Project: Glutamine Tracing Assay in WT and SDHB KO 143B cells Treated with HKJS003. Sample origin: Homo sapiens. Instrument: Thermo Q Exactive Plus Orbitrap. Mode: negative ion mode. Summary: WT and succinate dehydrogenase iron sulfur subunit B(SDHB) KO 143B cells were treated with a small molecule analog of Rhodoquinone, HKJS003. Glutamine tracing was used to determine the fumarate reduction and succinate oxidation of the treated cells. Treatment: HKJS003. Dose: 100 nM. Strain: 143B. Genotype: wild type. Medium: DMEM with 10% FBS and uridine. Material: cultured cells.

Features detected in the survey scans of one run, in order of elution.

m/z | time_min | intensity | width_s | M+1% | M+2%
116.927 | 7.85 | 1.1e5 | 16 | - | -
158.030 | 7.85 | 8.1e4 | 6 | - | -
277.033 | 7.85 | 7.9e4 | 4 | - | -
378.137 | 7.85 | 1.9e5 | 7 | 31 | -
412.088 | 7.85 | 1.9e5 | 7 | - | -
275.065 | 7.85 | 1.0e5 | 6 | - | -
414.083 | 7.85 | 6.6e4 | 7 | - | -
200.053 | 7.87 | 3.1e5 | 9 | - | -
305.104 | 7.87 | 2.9e5 | 10 | - | -
664.119 | 7.87 | 2.0e5 | 12 | 31 | -
212.054 | 7.87 | 1.8e5 | 7 | - | -
400.131 | 7.87 | 1.5e5 | 5 | - | -
119.047 | 7.87 | 1.4e5 | 10 | - | -
281.073 | 7.87 | 1.4e5 | 7 | - | -
158.043 | 7.87 | 1.1e5 | 10 | - | -
292.017 | 7.87 | 9.7e4 | 7 | - | -
175.072 | 7.87 | 9.0e4 | 11 | - | -
413.085 | 7.87 | 8.9e4 | 7 | - | -
182.964 | 7.87 | 8.7e4 | 9 | - | -
155.070 | 7.87 | 7.2e4 | 19 | - | -
115.050 | 7.87 | 6.8e4 | 13 | - | -
294.027 | 7.87 | 6.0e4 | 7 | - | -
245.095 | 7.87 | 5.8e4 | 9 | - | -
374.094 | 7.88 | 1.2e5 | 9 | - | -
491.233 | 7.88 | 6.3e4 | 13 | - | -
72.008 | 7.90 | 4.5e5 | 13 | - | -
547.170 | 7.90 | 4.3e5 | 16 | - | -
203.028 | 7.90 | 1.9e5 | 10 | - | -
127.075 | 7.90 | 1.2e5 | 21 | - | -
546.173 | 7.90 | 1.1e5 | 19 | - | -
340.071 | 7.90 | 6.7e4 | 8 | - | -
430.157 | 7.90 | 4.0e5 | 9 | 17 | -
249.109 | 7.90 | 1.3e5 | 11 | - | -
445.083 | 7.90 | 8.0e4 | 24 | - | -
78.958 | 7.92 | 3.1e5 | 7 | - | -
194.049 | 7.92 | 1.2e5 | 11 | - | -
131.070 | 7.92 | 1.1e5 | 34 | - | -
312.047 | 7.92 | 1.1e5 | 7 | - | -
169.051 | 7.92 | 1.1e5 | 11 | - | -
295.103 | 7.92 | 1.1e5 | 9 | - | -
158.054 | 7.92 | 7.8e4 | 10 | - | -
140.071 | 7.92 | 7.4e4 | 20 | - | -
199.098 | 7.92 | 7.1e4 | 13 | - | -
159.102 | 7.92 | 7.0e4 | 6 | - | -
358.136 | 7.92 | 6.3e4 | 9 | - | -
499.148 | 7.92 | 6.0e4 | 26 | - | -
293.137 | 7.92 | 5.8e4 | 10 | - | -
329.040 | 7.92 | 6.5e4 | 9 | - | -
300.119 | 7.94 | 2.4e5 | 10 | - | -
95.013 | 7.94 | 1.3e5 | 21 | - | -
74.992 | 7.94 | 1.0e5 | 23 | - | -
98.035 | 7.94 | 1.0e5 | 9 | - | -
153.030 | 7.94 | 9.7e4 | 10 | - | -
256.120 | 7.94 | 9.6e4 | 13 | - | -
217.119 | 7.94 | 9.3e4 | 9 | - | -
463.094 | 7.94 | 7.6e4 | 16 | - | -
164.115 | 7.94 | 5.9e4 | 10 | - | -
271.103 | 7.95 | 2.5e5 | 7 | - | -
139.984 | 7.97 | 3.0e5 | 16 | - | -
211.083 | 7.97 | 2.9e5 | 13 | - | -
548.173 | 7.97 | 9.6e4 | 17 | - | -
328.125 | 7.97 | 5.8e4 | 6 | - | -
411.165 | 7.99 | 1.3e5 | 13 | - | -
180.059 | 7.99 | 1.2e5 | 20 | - | -
172.142 | 7.99 | 9.2e4 | 26 | - | -
307.115 | 7.99 | 9.1e4 | 12 | - | -
311.118 | 7.99 | 7.1e4 | 6 | - | -
349.162 | 7.99 | 6.6e4 | 11 | - | -
228.990 | 8.00 | 8.6e4 | 14 | - | -
162.077 | 8.02 | 3.0e5 | 10 | - | -
282.066 | 8.02 | 1.5e5 | 20 | - | -
110.071 | 8.02 | 1.3e5 | 13 | - | -
283.114 | 8.02 | 9.7e4 | 9 | 12 | -
169.086 | 8.02 | 7.9e4 | 14 | - | -
418.149 | 8.02 | 7.1e4 | 11 | - | -
155.107 | 8.02 | 6.9e4 | 11 | - | -
116.042 | 8.02 | 5.9e4 | 7 | - | -
310.115 | 8.02 | 4.2e5 | 7 | - | -
334.126 | 8.02 | 3.1e5 | 11 | 18 | -
243.083 | 8.04 | 3.0e5 | 10 | - | -
192.988 | 8.04 | 2.5e5 | 11 | - | -
428.215 | 8.04 | 1.5e5 | 13 | 23 | -
359.120 | 8.04 | 1.3e5 | 14 | - | -
644.269 | 8.04 | 1.2e5 | 9 | 40 | -
513.199 | 8.04 | 1.2e5 | 9 | - | -
397.116 | 8.04 | 1.2e5 | 11 | 18 | -
167.011 | 8.04 | 1.1e5 | 10 | - | -
258.100 | 8.04 | 9.0e4 | 11 | - | -
300.086 | 8.04 | 8.2e4 | 11 | - | -
128.071 | 8.04 | 6.8e4 | 16 | - | -
141.030 | 8.04 | 6.6e4 | 11 | - | -
442.125 | 8.04 | 8.3e4 | 10 | - | -
575.199 | 8.04 | 7.7e4 | 10 | - | -
316.117 | 8.06 | 3.6e5 | 11 | 11 | 17
436.159 | 8.06 | 3.5e5 | 11 | 19 | 3
152.995 | 8.06 | 3.5e5 | 11 | - | -
89.042 | 8.06 | 2.7e5 | 13 | - | -
319.091 | 8.06 | 2.4e5 | 13 | - | -
93.045 | 8.06 | 1.6e5 | 14 | - | -
244.084 | 8.06 | 1.2e5 | 21 | - | -
141.091 | 8.06 | 1.0e5 | 17 | - | -
155.058 | 8.06 | 9.5e4 | 11 | - | -
173.118 | 8.06 | 9.2e4 | 21 | - | -
693.263 | 8.06 | 8.6e4 | 10 | 20 | -
317.112 | 8.06 | 8.2e4 | 10 | - | -
227.992 | 8.06 | 8.0e4 | 13 | - | -
417.188 | 8.06 | 7.8e4 | 18 | - | -
144.110 | 8.06 | 6.5e4 | 9 | - | -
229.073 | 8.06 | 5.9e4 | 4 | - | -
346.128 | 8.07 | 1.3e5 | 11 | 9 | -
549.175 | 8.07 | 6.4e4 | 16 | - | -
85.028 | 8.09 | 5.1e5 | 34 | - | -
119.034 | 8.09 | 4.4e5 | 31 | - | -
143.034 | 8.09 | 3.9e5 | 27 | - | -
125.000 | 8.09 | 2.9e5 | 10 | - | -
181.027 | 8.09 | 2.5e5 | 13 | - | -
305.125 | 8.09 | 1.8e5 | 7 | - | -
230.019 | 8.09 | 1.6e5 | 11 | - | -
103.998 | 8.09 | 1.3e5 | 27 | - | -
125.023 | 8.09 | 1.3e5 | 21 | - | -
99.008 | 8.09 | 1.2e5 | 34 | - | -
97.028 | 8.09 | 1.1e5 | 11 | - | -
213.017 | 8.09 | 9.6e4 | 10 | - | -
188.093 | 8.09 | 9.5e4 | 9 | - | -
429.113 | 8.09 | 8.5e4 | 9 | - | -
241.072 | 8.09 | 7.7e4 | 7 | - | -
228.064 | 8.09 | 7.1e4 | 11 | - | -
427.127 | 8.11 | 1.7e5 | 12 | 25 | -
209.094 | 8.11 | 1.5e5 | 11 | - | -
182.964 | 8.11 | 9.7e4 | 13 | - | -
282.092 | 8.11 | 6.5e4 | 13 | - | -
666.279 | 8.11 | 1.8e5 | 7 | 17 | -
638.214 | 8.11 | 9.1e4 | 8 | 20 | -
403.195 | 8.11 | 8.4e4 | 14 | - | -
194.083 | 8.13 | 2.4e5 | 13 | - | -
191.019 | 8.13 | 1.1e5 | 7 | - | -
151.039 | 8.13 | 7.6e4 | 11 | - | -
349.047 | 8.13 | 5.8e4 | 13 | - | -
325.126 | 8.14 | 2.6e5 | 10 | - | -
331.132 | 8.14 | 2.2e5 | 10 | - | -
408.172 | 8.14 | 1.1e5 | 10 | - | -
315.130 | 8.14 | 6.7e4 | 13 | 32 | -
304.071 | 8.16 | 3.0e5 | 11 | - | -
225.061 | 8.16 | 2.4e5 | 27 | - | -
402.165 | 8.16 | 1.3e5 | 8 | 14 | -
347.146 | 8.16 | 5.9e4 | 4 | - | -
278.982 | 8.16 | 5.8e4 | 7 | - | -
173.082 | 8.18 | 5.1e5 | 8 | - | -
138.066 | 8.18 | 4.5e5 | 11 | - | -
119.024 | 8.18 | 4.1e5 | 14 | - | -
158.046 | 8.18 | 4.0e5 | 10 | - | -
183.067 | 8.18 | 3.7e5 | 10 | - | -
134.071 | 8.18 | 3.6e5 | 13 | - | -
214.073 | 8.18 | 3.5e5 | 13 | - | -
96.008 | 8.18 | 3.5e5 | 21 | - | -
108.056 | 8.18 | 3.4e5 | 10 | - | -
96.055 | 8.18 | 3.4e5 | 11 | - | -
111.055 | 8.18 | 3.2e5 | 11 | - | -
150.030 | 8.18 | 3.2e5 | 13 | - | -
76.003 | 8.18 | 3.2e5 | 8 | - | -
147.030 | 8.18 | 3.2e5 | 10 | - | -
196.062 | 8.18 | 3.0e5 | 11 | - | -
174.078 | 8.18 | 2.9e5 | 8 | - | -
139.050 | 8.18 | 2.9e5 | 11 | - | -
140.045 | 8.18 | 2.9e5 | 8 | - | -
119.060 | 8.18 | 2.9e5 | 11 | - | -
191.093 | 8.18 | 2.8e5 | 10 | - | -
115.014 | 8.18 | 2.7e5 | 11 | - | -
155.035 | 8.18 | 2.7e5 | 8 | - | -
200.057 | 8.18 | 2.5e5 | 13 | - | -
212.094 | 8.18 | 2.5e5 | 14 | - | -
94.029 | 8.18 | 2.5e5 | 51 | - | -
152.053 | 8.18 | 2.4e5 | 7 | - | -
237.089 | 8.18 | 2.3e5 | 6 | - | -
98.035 | 8.18 | 2.2e5 | 7 | - | -
152.058 | 8.18 | 2.1e5 | 6 | - | -
158.071 | 8.18 | 2.1e5 | 13 | - | -
177.041 | 8.18 | 2.0e5 | 11 | - | -
226.073 | 8.18 | 2.0e5 | 3 | - | -
94.040 | 8.18 | 1.9e5 | 8 | - | -
230.105 | 8.18 | 1.9e5 | 8 | - | -
243.100 | 8.18 | 1.8e5 | 10 | - | -
123.030 | 8.18 | 1.8e5 | 6 | - | -
172.051 | 8.18 | 1.7e5 | 10 | - | -
255.100 | 8.18 | 1.6e5 | 10 | - | -
127.014 | 8.18 | 1.6e5 | 14 | - | -
224.094 | 8.18 | 1.5e5 | 4 | - | -
167.057 | 8.18 | 1.5e5 | 6 | - | -
219.088 | 8.18 | 1.5e5 | 8 | - | -
141.029 | 8.18 | 1.5e5 | 7 | - | -
117.045 | 8.18 | 1.5e5 | 8 | - | -
334.141 | 8.18 | 1.4e5 | 9 | - | -
153.030 | 8.18 | 1.4e5 | 6 | - | -
155.045 | 8.18 | 1.4e5 | 7 | - | -
232.084 | 8.18 | 1.4e5 | 12 | - | -
213.078 | 8.18 | 1.3e5 | 34 | - | -
223.074 | 8.18 | 1.3e5 | 4 | - | -
174.041 | 8.18 | 1.2e5 | 6 | - | -
115.050 | 8.18 | 1.2e5 | 6 | - | -
227.104 | 8.18 | 1.1e5 | 7 | - | -
